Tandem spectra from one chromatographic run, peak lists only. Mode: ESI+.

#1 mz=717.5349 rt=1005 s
ABUNDANT (> 20 %)	309.2012, 373.2723
LESS ABUNDANT (5–20 %)	355.2605, 310.2074, 374.2762, 293.2160, 311.2118, 431.2738
LOW ABUNDANCE (≤ 5 %)	273.2192, 312.1190, 307.1713, 700.4951, 714.4501, 715.4659

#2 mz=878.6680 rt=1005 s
ABUNDANT (> 20 %)	472.3033, 473.3058, 400.2949
LESS ABUNDANT (5–20 %)	454.3251, 471.3527, 382.3206, 470.3513, 863.6436, 453.3197, 417.3046, 474.2857, 418.3065, 355.2669, 427.3337

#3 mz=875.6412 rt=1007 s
ABUNDANT (> 20 %)	451.3239, 415.3051, 450.3221, 414.2996, 452.3266, 399.2919, 468.3445, 453.3256, 432.3073, 433.3132, 470.3499
LESS ABUNDANT (5–20 %)	472.2988, 416.3128, 861.6311

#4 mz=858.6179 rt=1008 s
ABUNDANT (> 20 %)	451.3260, 450.3145, 415.3024, 414.2975, 433.3109, 432.3107, 434.3120, 453.3320, 416.3109
LESS ABUNDANT (5–20 %)	382.2711, 339.2640, 452.3198, 340.2703, 341.2748

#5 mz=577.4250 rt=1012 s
ABUNDANT (> 20 %)	559.4072, 541.3978, 560.4120, 577.4214, 542.3988
LESS ABUNDANT (5–20 %)	523.3845, 561.4128
LOW ABUNDANCE (≤ 5 %)	543.4025, 100.0351, 524.3919

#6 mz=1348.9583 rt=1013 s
ABUNDANT (> 20 %)	899.6334, 414.2996, 432.3102, 900.6359, 415.3017, 450.3202, 433.3125
LESS ABUNDANT (5–20 %)	901.6348, 451.3243, 416.3049
LOW ABUNDANCE (≤ 5 %)	902.6415, 434.3134

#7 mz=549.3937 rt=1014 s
ABUNDANT (> 20 %)	513.3653, 531.3762, 396.2894, 514.3671, 532.3829
LESS ABUNDANT (5–20 %)	339.2680, 397.2876, 140.0701, 118.0860, 100.0709, 549.3892, 101.0595, 414.2940, 515.3719

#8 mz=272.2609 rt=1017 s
ABUNDANT (> 20 %)	104.0696, 100.0790, 91.0530, 103.0494, 106.0708
LESS ABUNDANT (5–20 %)	254.7388, 256.0467, 115.0613, 157.0680, 92.0427, 111.0411, 166.0929, 109.0996, 257.1359

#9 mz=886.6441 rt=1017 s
ABUNDANT (> 20 %)	414.3067, 454.3441, 355.2726, 432.3164, 439.1844, 453.3439, 450.3044, 482.3459, 433.3030, 434.3035, 275.1030, 520.3226, 440.2022, 660.1128

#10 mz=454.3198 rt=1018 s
ABUNDANT (> 20 %)	355.2607, 373.2709, 416.3030, 356.2710
LESS ABUNDANT (5–20 %)	394.3044, 107.0817, 374.2743, 415.3026, 105.0692, 354.2761, 109.0985, 417.2973, 106.0683, 95.0816

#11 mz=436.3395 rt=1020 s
ABUNDANT (> 20 %)	400.3212, 401.3205
LESS ABUNDANT (5–20 %)	418.3235, 416.3095, 383.2251, 289.1757, 285.1680, 417.1383, 322.2503, 107.0786, 100.0710, 306.2369, 354.2790, 273.1714

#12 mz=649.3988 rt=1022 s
ABUNDANT (> 20 %)	437.3389, 455.3382, 349.1902, 438.3358, 431.2728, 409.3413, 95.0779
LESS ABUNDANT (5–20 %)	410.3467, 380.3154, 381.2860, 109.0994, 633.4211, 347.2045, 439.3471

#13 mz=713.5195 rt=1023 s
ABUNDANT (> 20 %)	713.5096, 345.2525, 553.3870, 287.2192, 361.2392, 373.2756, 355.2650, 353.2673, 102.0914, 346.2486, 307.1790, 391.2804
LESS ABUNDANT (5–20 %)	535.4075, 354.2392

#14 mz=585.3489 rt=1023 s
ABUNDANT (> 20 %)	394.2704, 412.2798, 585.3558, 327.2145, 395.2704, 567.3482, 355.2567, 413.2907, 337.2547, 373.2671
LESS ABUNDANT (5–20 %)	552.3933, 551.2887, 570.4086, 357.2657

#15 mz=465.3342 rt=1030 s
ABUNDANT (> 20 %)	412.2831, 430.2921, 413.2854, 431.2950
LESS ABUNDANT (5–20 %)	337.2521, 414.2993, 355.2589, 432.3015, 448.3068
LOW ABUNDANCE (≤ 5 %)	105.0673, 387.2523, 338.2625, 123.0789, 107.0897

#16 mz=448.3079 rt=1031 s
ABUNDANT (> 20 %)	414.2972, 412.2809, 430.2912, 339.2645
LESS ABUNDANT (5–20 %)	337.2498, 415.3027, 413.2862, 432.3009, 105.0686, 319.2384, 431.3016, 107.0817, 355.2606
LOW ABUNDANCE (≤ 5 %)	95.0810

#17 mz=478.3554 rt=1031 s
ABUNDANT (> 20 %)	442.3286, 460.3385, 443.3316
LESS ABUNDANT (5–20 %)	281.0991, 461.3423
LOW ABUNDANCE (≤ 5 %)	339.2704, 476.3350, 444.3145, 321.2474, 294.2027, 373.1385, 399.1561, 320.2070, 280.1794

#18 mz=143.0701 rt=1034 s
ABUNDANT (> 20 %)	113.0289, 112.0342, 126.0302
LESS ABUNDANT (5–20 %)	70.6311, 113.4232, 112.4975

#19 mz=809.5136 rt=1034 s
ABUNDANT (> 20 %)	809.5035, 527.3824, 574.4117, 592.4025, 593.4140, 594.4327
LESS ABUNDANT (5–20 %)	527.2265, 557.3810, 307.1850, 556.3915, 575.3992, 328.2150, 792.5266, 472.2914

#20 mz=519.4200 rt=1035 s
ABUNDANT (> 20 %)	501.4017, 483.3915, 502.4070, 484.3971
LESS ABUNDANT (5–20 %)	485.3981, 503.4061
LOW ABUNDANCE (≤ 5 %)	128.1046

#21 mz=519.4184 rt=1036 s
ABUNDANT (> 20 %)	501.4029, 483.3925, 502.4068, 484.3949
LESS ABUNDANT (5–20 %)	519.4117, 128.1061, 503.4113, 485.4024
LOW ABUNDANCE (≤ 5 %)	145.1302, 339.2643, 105.0674

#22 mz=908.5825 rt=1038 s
ABUNDANT (> 20 %)	450.3187, 692.4674, 541.3973, 519.4105, 414.3123, 426.3170, 451.3189, 693.4802, 577.4001, 441.3437, 691.4576, 415.3154, 427.2834, 322.2512

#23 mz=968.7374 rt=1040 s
ABUNDANT (> 20 %)	520.4176, 519.4141, 483.3917, 484.3953, 501.4005, 502.4061, 521.4188
LESS ABUNDANT (5–20 %)	485.3960, 503.4091
LOW ABUNDANCE (≤ 5 %)	522.4218, 339.2653, 145.1326

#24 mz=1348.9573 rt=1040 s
ABUNDANT (> 20 %)	899.6327, 414.2994, 900.6354, 450.3199, 432.3098, 415.3018, 901.6381, 451.3234
LESS ABUNDANT (5–20 %)	433.3116, 902.6414
LOW ABUNDANCE (≤ 5 %)	416.3036, 452.3250, 434.3161

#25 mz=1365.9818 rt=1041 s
ABUNDANT (> 20 %)	450.3197, 899.6315, 432.3086, 414.2981, 451.3224, 900.6348, 916.6582
LESS ABUNDANT (5–20 %)	917.6622, 433.3111, 415.2996, 901.6404, 918.6621
LOW ABUNDANCE (≤ 5 %)	452.3248, 416.3022

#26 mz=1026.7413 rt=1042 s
ABUNDANT (> 20 %)	577.4195, 578.4227, 541.3968
LESS ABUNDANT (5–20 %)	559.4100, 542.4009, 523.3873, 579.4200, 560.4111, 524.3867
LOW ABUNDANCE (≤ 5 %)	543.4047

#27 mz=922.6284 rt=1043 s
ABUNDANT (> 20 %)	474.3383, 475.3480, 473.3024, 450.3221, 421.3234, 339.2527, 414.2881
LESS ABUNDANT (5–20 %)	472.2958, 476.3516, 460.1717, 438.3483, 398.2653, 474.1271, 420.3245

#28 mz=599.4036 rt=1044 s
ABUNDANT (> 20 %)	599.4007
LESS ABUNDANT (5–20 %)	499.3887
LOW ABUNDANCE (≤ 5 %)	500.3854, 597.4460, 393.3085, 535.4651, 481.3646, 545.3818, 450.3154, 560.6879, 332.1153, 112.0423, 322.1941, 419.3116

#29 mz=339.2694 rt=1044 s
ABUNDANT (> 20 %)	321.2503, 339.2652, 103.0481, 119.0885, 285.1899, 101.0694, 281.2319, 303.2240, 98.0563, 319.0838, 154.0545, 117.0675, 161.0850, 268.0865

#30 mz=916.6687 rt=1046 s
ABUNDANT (> 20 %)	451.3209, 415.3027, 472.3031, 414.2995, 450.3178, 901.6358, 416.3027, 452.3268, 902.6560, 470.2847
LESS ABUNDANT (5–20 %)	433.3137, 339.2668, 900.6340, 432.3052

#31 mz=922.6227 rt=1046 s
ABUNDANT (> 20 %)	475.3528, 474.3458, 421.3281, 420.3266, 472.3057, 473.3094, 450.3199, 414.3044, 438.3407
LESS ABUNDANT (5–20 %)	422.3275, 456.3372, 476.3594, 338.2439, 432.3087

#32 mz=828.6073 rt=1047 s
ABUNDANT (> 20 %)	450.3254, 414.2947, 451.3224, 432.3132, 415.3025, 433.3113, 452.3060
LESS ABUNDANT (5–20 %)	339.2653, 381.1686, 322.2689, 396.3067, 434.3171, 416.2986, 380.1739

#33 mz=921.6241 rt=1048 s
ABUNDANT (> 20 %)	474.3383, 473.3061, 472.3004, 475.3447, 420.3182
LESS ABUNDANT (5–20 %)	438.3342, 421.3404, 450.3177
LOW ABUNDANCE (≤ 5 %)	355.2696, 337.2550, 456.3289, 414.3042, 415.2898, 398.2839

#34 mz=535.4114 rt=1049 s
ABUNDANT (> 20 %)	517.3973, 499.3857, 518.3990, 500.3889
LESS ABUNDANT (5–20 %)	102.0875, 535.4041, 519.4015, 501.3912
LOW ABUNDANCE (≤ 5 %)	119.1034, 339.2682

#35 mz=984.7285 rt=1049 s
ABUNDANT (> 20 %)	535.4084, 536.4117, 499.3861, 500.3884, 517.3991
LESS ABUNDANT (5–20 %)	518.3970, 537.4118, 501.3946
LOW ABUNDANCE (≤ 5 %)	519.4081, 457.3745, 538.4163, 458.3848

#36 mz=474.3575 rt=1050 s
ABUNDANT (> 20 %)	472.3022
LESS ABUNDANT (5–20 %)	420.3174, 456.3412, 458.3310, 438.3319
LOW ABUNDANCE (≤ 5 %)	439.3233, 440.3092, 436.3145, 454.2894, 289.2048, 288.0721, 458.2018, 397.2574, 411.2956

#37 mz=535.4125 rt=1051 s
ABUNDANT (> 20 %)	517.3979, 499.3879, 518.4006, 500.3895, 102.0877
LESS ABUNDANT (5–20 %)	535.4081, 519.4022, 501.3906
LOW ABUNDANCE (≤ 5 %)	457.3741, 107.0847, 339.2596, 119.1030, 105.0674, 121.0982

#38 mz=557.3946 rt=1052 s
ABUNDANT (> 20 %)	557.3896
LESS ABUNDANT (5–20 %)	555.3659, 541.3907
LOW ABUNDANCE (≤ 5 %)	291.2070, 502.3562, 355.2627, 542.3911, 503.3328, 520.3813, 414.2955, 110.0613, 367.2730, 309.2266, 521.2744

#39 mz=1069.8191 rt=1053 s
ABUNDANT (> 20 %)	535.4069, 499.3825, 517.3951, 536.4128
LESS ABUNDANT (5–20 %)	518.4034, 500.3905, 537.4107
LOW ABUNDANCE (≤ 5 %)	501.3970, 1069.8120, 557.3841, 577.4258

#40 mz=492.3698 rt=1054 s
ABUNDANT (> 20 %)	456.3453, 100.0722, 474.3554, 457.3479
LESS ABUNDANT (5–20 %)	475.3557, 339.2672
LOW ABUNDANCE (≤ 5 %)	458.3514, 107.0841, 105.0683, 101.0658, 118.0846, 321.2554, 119.0841

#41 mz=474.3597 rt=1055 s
ABUNDANT (> 20 %)	456.3443, 100.0736, 472.3048, 457.3405
LESS ABUNDANT (5–20 %)	458.3432, 339.2625, 101.0645, 340.2639, 438.3463, 118.0795
LOW ABUNDANCE (≤ 5 %)	440.3352, 355.2395, 321.2465, 306.2037

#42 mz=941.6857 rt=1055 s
ABUNDANT (> 20 %)	493.3665, 492.3629, 474.3539, 456.3434, 475.3620, 457.3501, 494.3756, 476.3609, 100.0726
LESS ABUNDANT (5–20 %)	458.3542, 339.2634, 415.2983, 514.3457, 340.2718

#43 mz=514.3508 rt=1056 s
ABUNDANT (> 20 %)	514.3484
LESS ABUNDANT (5–20 %)	476.3628, 458.3627
LOW ABUNDANCE (≤ 5 %)	499.3818, 477.3636, 459.3466, 481.3665, 512.3212, 100.0699, 497.3527, 103.0627, 314.1476, 381.3198, 475.3582

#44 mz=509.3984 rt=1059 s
ABUNDANT (> 20 %)	474.3545, 456.3454, 100.0721, 475.3586, 457.3477
LESS ABUNDANT (5–20 %)	476.3621
LOW ABUNDANCE (≤ 5 %)	492.3614, 458.3541, 105.0696, 339.2677, 101.0683, 118.0830

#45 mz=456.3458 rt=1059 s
ABUNDANT (> 20 %)	414.3053, 340.1909, 456.3492, 440.2847, 415.3018, 383.2812, 315.2281, 438.2599, 339.2649, 437.3203, 454.2602, 281.1539, 411.2618, 439.2785

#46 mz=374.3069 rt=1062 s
ABUNDANT (> 20 %)	356.2889, 339.2668, 357.2955, 355.2632, 105.0678
LESS ABUNDANT (5–20 %)	321.2608, 340.2657, 91.0497, 119.0816, 358.3092, 107.0835, 297.2176, 112.1057
LOW ABUNDANCE (≤ 5 %)	145.0965

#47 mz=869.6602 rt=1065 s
ABUNDANT (> 20 %)	545.3582, 541.3922, 478.3599, 479.3366, 546.3611, 523.3636
LESS ABUNDANT (5–20 %)	542.3982, 380.2485, 442.3273, 557.3916, 443.3509, 467.3000, 460.3403, 340.1258

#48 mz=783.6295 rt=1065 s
ABUNDANT (> 20 %)	392.3114, 500.3370, 374.3073, 375.3119, 393.3179, 356.2988, 501.3116, 453.2943, 369.2029, 377.2009
LESS ABUNDANT (5–20 %)	541.3969, 323.2384, 357.3075, 354.1855

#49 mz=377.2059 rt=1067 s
ABUNDANT (> 20 %)	377.2097
LESS ABUNDANT (5–20 %)	147.0597, 273.1782, 357.2610, 249.0854, 332.1405, 148.0370, 306.1154, 159.1105, 343.0855, 251.1810, 360.2210
LOW ABUNDANCE (≤ 5 %)	120.0367, 145.0927

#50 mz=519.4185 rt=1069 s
ABUNDANT (> 20 %)	483.3930, 501.4036, 484.3957, 519.4138, 502.4056
LESS ABUNDANT (5–20 %)	128.1056, 145.1308, 485.3961
LOW ABUNDANCE (≤ 5 %)	503.4075, 107.0831, 119.0837, 105.0675, 133.0997, 121.0981

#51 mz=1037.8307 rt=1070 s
ABUNDANT (> 20 %)	519.4128, 483.3910, 520.4155, 501.4023
LESS ABUNDANT (5–20 %)	484.3951, 502.4058, 521.4222
LOW ABUNDANCE (≤ 5 %)	1037.8184, 485.3979, 541.3948

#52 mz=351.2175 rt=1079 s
ABUNDANT (> 20 %)	279.2339, 280.2215, 308.9842, 160.1129, 332.1798, 105.0373, 297.2378, 121.0549, 315.1907, 91.0406, 145.0624, 335.2182, 247.1038, 276.1306

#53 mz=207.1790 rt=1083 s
ABUNDANT (> 20 %)	103.0474, 93.0628, 91.0550, 94.0218, 95.0776, 120.0837, 109.1117, 110.0570, 135.1040, 107.0729

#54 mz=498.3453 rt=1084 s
ABUNDANT (> 20 %)	355.2608, 373.2721, 356.2626
LESS ABUNDANT (5–20 %)	374.2775
LOW ABUNDANCE (≤ 5 %)	409.3077, 427.3138, 445.3163, 337.2438, 105.0711, 357.2704, 107.0826

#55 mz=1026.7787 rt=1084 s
ABUNDANT (> 20 %)	535.4078, 499.3868, 536.4105
LESS ABUNDANT (5–20 %)	517.3970, 500.3922, 537.4125, 518.3979
LOW ABUNDANCE (≤ 5 %)	501.3947, 457.3655, 492.3646, 456.3446, 557.3859

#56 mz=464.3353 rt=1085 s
ABUNDANT (> 20 %)	428.3129, 429.3167
LESS ABUNDANT (5–20 %)	339.2657, 321.2531, 353.2447, 413.2719, 107.0794
LOW ABUNDANCE (≤ 5 %)	430.3197, 105.0688, 335.2305, 340.2802, 371.2545, 95.0776, 410.2602

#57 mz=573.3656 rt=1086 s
ABUNDANT (> 20 %)	573.3614
LESS ABUNDANT (5–20 %)	107.0778, 523.4259, 536.3362, 91.0484, 373.2682, 539.3290, 520.3414, 556.3659, 553.3306, 279.0906, 571.4105, 355.2732, 356.3074

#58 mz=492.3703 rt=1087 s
ABUNDANT (> 20 %)	456.3455, 100.0724, 457.3477, 474.3552
LESS ABUNDANT (5–20 %)	475.3568, 492.3653, 105.0679, 458.3511, 339.2654
LOW ABUNDANCE (≤ 5 %)	107.0840, 101.0648, 118.0847, 119.0836, 121.0984

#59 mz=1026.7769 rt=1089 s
ABUNDANT (> 20 %)	535.4076, 499.3846, 536.4014, 500.3890
LESS ABUNDANT (5–20 %)	517.3972, 518.4038, 537.3890, 492.3673, 456.3443
LOW ABUNDANCE (≤ 5 %)	501.3912, 457.3661, 493.3680, 533.3862, 474.3568

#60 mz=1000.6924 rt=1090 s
ABUNDANT (> 20 %)	514.3479
LESS ABUNDANT (5–20 %)	512.3331, 492.3646, 456.3466, 493.3715, 515.3483, 513.3347
LOW ABUNDANCE (≤ 5 %)	457.3494, 474.3462, 494.3705

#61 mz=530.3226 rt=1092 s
ABUNDANT (> 20 %)	530.3241, 515.4026, 497.3928
LESS ABUNDANT (5–20 %)	339.2650, 528.3133, 100.0742, 356.2743, 516.4114, 355.2682
LOW ABUNDANCE (≤ 5 %)	102.0869, 119.0711, 120.0499, 305.0643, 517.3785

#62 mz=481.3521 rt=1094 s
ABUNDANT (> 20 %)	428.3115, 409.3048, 427.3150, 443.3676, 429.3213
LESS ABUNDANT (5–20 %)	461.3741, 410.3005, 101.0535, 479.2453, 479.3425, 426.2924, 444.3083, 446.3289, 105.0689

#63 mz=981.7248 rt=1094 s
ABUNDANT (> 20 %)	492.3668, 456.3441, 493.3687
LESS ABUNDANT (5–20 %)	457.3494, 474.3551, 494.3673, 514.3450, 100.0758, 339.2679
LOW ABUNDANCE (≤ 5 %)	475.3555, 340.2614, 490.3484, 458.3331, 472.3271

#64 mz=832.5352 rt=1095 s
ABUNDANT (> 20 %)	298.1215, 299.1228, 443.2396, 445.2664, 514.3362, 516.3477, 547.3109, 535.4003, 486.3070, 492.3724, 815.4863, 331.1827, 441.2037, 519.2172

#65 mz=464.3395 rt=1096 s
ABUNDANT (> 20 %)	428.3130, 429.3159, 339.2660
LESS ABUNDANT (5–20 %)	321.2526, 105.0693, 340.2707
LOW ABUNDANCE (≤ 5 %)	430.3163, 107.0857, 446.3238, 119.0837, 109.0981

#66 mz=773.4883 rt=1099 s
ABUNDANT (> 20 %)	773.4802, 556.3817, 557.3862, 558.3918
LESS ABUNDANT (5–20 %)	539.3816, 468.3419, 541.3666, 540.3782, 440.3089, 469.3460
LOW ABUNDANCE (≤ 5 %)	559.3918, 341.2420, 482.3502, 342.2509

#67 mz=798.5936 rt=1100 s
ABUNDANT (> 20 %)	391.2821, 408.3070, 355.2650, 373.2717, 409.3147, 392.2858, 535.4042, 356.2669, 337.2530
LESS ABUNDANT (5–20 %)	374.2794, 357.2738, 410.3130, 338.2581, 375.2871

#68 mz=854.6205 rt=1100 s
ABUNDANT (> 20 %)	465.3310, 464.3357, 413.2610, 429.3138, 428.3116, 340.2655
LESS ABUNDANT (5–20 %)	466.3378, 447.3242, 446.3232, 467.3494, 322.2584, 803.5453, 339.2606, 430.3152

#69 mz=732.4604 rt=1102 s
ABUNDANT (> 20 %)	732.4551, 556.3788, 557.3939
LESS ABUNDANT (5–20 %)	539.3840, 349.2235, 468.3425, 558.3862, 540.3908, 440.3158, 730.5174, 541.3615
LOW ABUNDANCE (≤ 5 %)	350.2227, 469.3416, 482.3615

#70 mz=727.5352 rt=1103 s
ABUNDANT (> 20 %)	567.4075, 727.5297, 361.2415, 367.2936, 268.2621, 517.3990, 568.4239, 345.2426, 535.4041, 518.3922
LESS ABUNDANT (5–20 %)	368.2938, 516.3868, 385.2398, 556.3839

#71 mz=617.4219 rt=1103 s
ABUNDANT (> 20 %)	563.3790, 564.3806, 615.4298
LESS ABUNDANT (5–20 %)	581.3941, 565.4060, 107.0772, 337.2526, 599.4699
LOW ABUNDANCE (≤ 5 %)	91.0506, 307.1733, 481.1570, 614.3407, 582.3881, 359.1243

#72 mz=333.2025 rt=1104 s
ABUNDANT (> 20 %)	333.2003
LESS ABUNDANT (5–20 %)	107.0806, 278.2089, 290.1653, 279.2218, 316.2072, 299.2051, 95.0853, 331.1259, 135.1260, 312.0167, 115.0808, 128.0610, 288.0956

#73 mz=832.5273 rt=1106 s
ABUNDANT (> 20 %)	298.1193, 832.5170, 266.1250, 299.1327, 312.1309, 535.3931, 534.4193, 536.4174, 313.1420
LESS ABUNDANT (5–20 %)	427.3077, 817.5734, 517.3856, 401.1483, 353.2413

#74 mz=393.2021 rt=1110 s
ABUNDANT (> 20 %)	120.0440, 355.2625, 121.0293, 274.1508, 356.2523, 275.1539, 375.1956, 317.1311, 360.2242, 107.0854, 314.1901
LESS ABUNDANT (5–20 %)	294.1988, 301.1765, 318.1355

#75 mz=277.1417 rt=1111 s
ABUNDANT (> 20 %)	121.0284, 149.0247, 105.0582, 109.1179, 117.0497, 97.0087, 118.0610, 107.0460, 133.1248, 223.1610
LESS ABUNDANT (5–20 %)	119.1228, 100.0717, 122.0476, 258.1040

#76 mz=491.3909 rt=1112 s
ABUNDANT (> 20 %)	456.3476, 455.3631, 440.3510, 473.3594, 422.3398, 100.0723, 474.3759, 457.3502, 339.2668
LESS ABUNDANT (5–20 %)	489.2822, 105.0721, 95.0831, 475.3635, 413.3342

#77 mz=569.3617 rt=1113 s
ABUNDANT (> 20 %)	414.2963, 415.3018, 567.3341, 339.2682
LESS ABUNDANT (5–20 %)	396.2888, 532.3253, 295.1899, 533.3267, 397.2875, 454.3011, 337.2505, 551.3284, 355.2551, 550.3362

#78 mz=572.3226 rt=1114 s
ABUNDANT (> 20 %)	572.3160
LESS ABUNDANT (5–20 %)	454.2896
LOW ABUNDANCE (≤ 5 %)	455.2924, 396.2865, 415.2981, 416.2982, 570.3538, 317.1489, 414.3017, 265.0857, 301.1504, 356.2642, 109.0944, 303.1568

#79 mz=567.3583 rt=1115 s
ABUNDANT (> 20 %)	414.2989, 415.3008
LESS ABUNDANT (5–20 %)	532.3260, 533.3279, 550.3372, 416.3022
LOW ABUNDANCE (≤ 5 %)	339.2693, 432.3045, 105.0691, 107.0849

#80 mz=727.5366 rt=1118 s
ABUNDANT (> 20 %)	567.4079, 727.5287, 361.2428, 367.2930, 568.4116, 345.2459, 268.2615
LESS ABUNDANT (5–20 %)	362.2444, 368.2943, 485.4040, 385.2383, 335.2174, 443.2409, 346.2573

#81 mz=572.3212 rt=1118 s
ABUNDANT (> 20 %)	572.3179
LESS ABUNDANT (5–20 %)	454.2915
LOW ABUNDANCE (≤ 5 %)	416.3080, 455.2867, 417.3104, 414.2997, 295.1885, 534.3215, 355.2631, 342.1508, 374.2867, 374.1544, 570.4188, 415.3089

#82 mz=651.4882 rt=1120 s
ABUNDANT (> 20 %)	403.2826, 367.2609, 385.2711, 335.2359, 404.2849
LESS ABUNDANT (5–20 %)	368.2651, 353.2436, 336.2394, 386.2722, 317.2234, 371.2542, 285.1855
LOW ABUNDANCE (≤ 5 %)	115.0754, 405.2888

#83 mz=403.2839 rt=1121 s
ABUNDANT (> 20 %)	335.2328, 353.2430, 367.2607, 317.2210, 336.2308, 385.2620, 370.3040
LESS ABUNDANT (5–20 %)	368.2631, 105.0727, 299.1963, 354.2495, 285.1799, 307.2339, 371.2664

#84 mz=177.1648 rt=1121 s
ABUNDANT (> 20 %)	91.0514, 107.0848, 96.0868, 100.0709, 122.1043, 95.0790, 121.1031, 120.0809, 135.1187, 93.0655, 104.0428
LESS ABUNDANT (5–20 %)	109.1062, 105.0582

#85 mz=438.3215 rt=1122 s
ABUNDANT (> 20 %)	367.2624, 335.2339, 403.2793, 385.2714, 353.2468, 368.2638
LESS ABUNDANT (5–20 %)	371.2576, 404.2863, 386.2760, 336.2384, 317.2258, 285.1835, 105.0678, 354.2477

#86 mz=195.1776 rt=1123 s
ABUNDANT (> 20 %)	95.0820, 91.0503, 105.0664, 109.0974, 97.0615, 107.0743, 121.0903, 111.0777
LESS ABUNDANT (5–20 %)	93.0639, 115.0589, 126.1560, 98.0521, 103.0459, 96.0851

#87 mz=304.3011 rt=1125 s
ABUNDANT (> 20 %)	304.2991
LESS ABUNDANT (5–20 %)	287.2122, 91.0496
LOW ABUNDANCE (≤ 5 %)	288.2127, 92.0546, 109.1018

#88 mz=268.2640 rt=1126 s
ABUNDANT (> 20 %)	268.2656, 266.1273
LESS ABUNDANT (5–20 %)	116.0612, 106.0626, 129.0644, 121.0940
LOW ABUNDANCE (≤ 5 %)	99.1267

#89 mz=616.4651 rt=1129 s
ABUNDANT (> 20 %)	616.4592, 614.4196, 599.4254, 613.4103, 117.0919, 291.2240, 600.4169, 349.2530, 391.2814, 389.1603, 425.3178
LESS ABUNDANT (5–20 %)	373.2685, 335.2195, 327.1911

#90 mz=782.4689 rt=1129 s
ABUNDANT (> 20 %)	439.3539, 440.3574
LESS ABUNDANT (5–20 %)	393.3057, 441.3513, 345.2276
LOW ABUNDANCE (≤ 5 %)	289.2175, 333.2173, 107.0848, 375.1315, 711.4597, 554.2863, 109.0979, 471.1710, 335.2311

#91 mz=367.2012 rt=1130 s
ABUNDANT (> 20 %)	367.1998, 327.2098
LESS ABUNDANT (5–20 %)	365.1973, 120.0388, 109.0901, 332.2141, 322.1593, 349.2064, 138.0507, 333.1735, 112.0877, 144.9425, 263.0683, 147.1106

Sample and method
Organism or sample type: Streptomyces
Mass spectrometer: GCT
Study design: Streptomyces isolates were obtained from marine sponges around an island and profiled by mass spectrometry. The runs are four different isolates without replicates or a designed comparison.
Material: bacterial culture isolated from marine sponge
Setting: marine sponge-associated
Data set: Streptomyces from around Sabang island
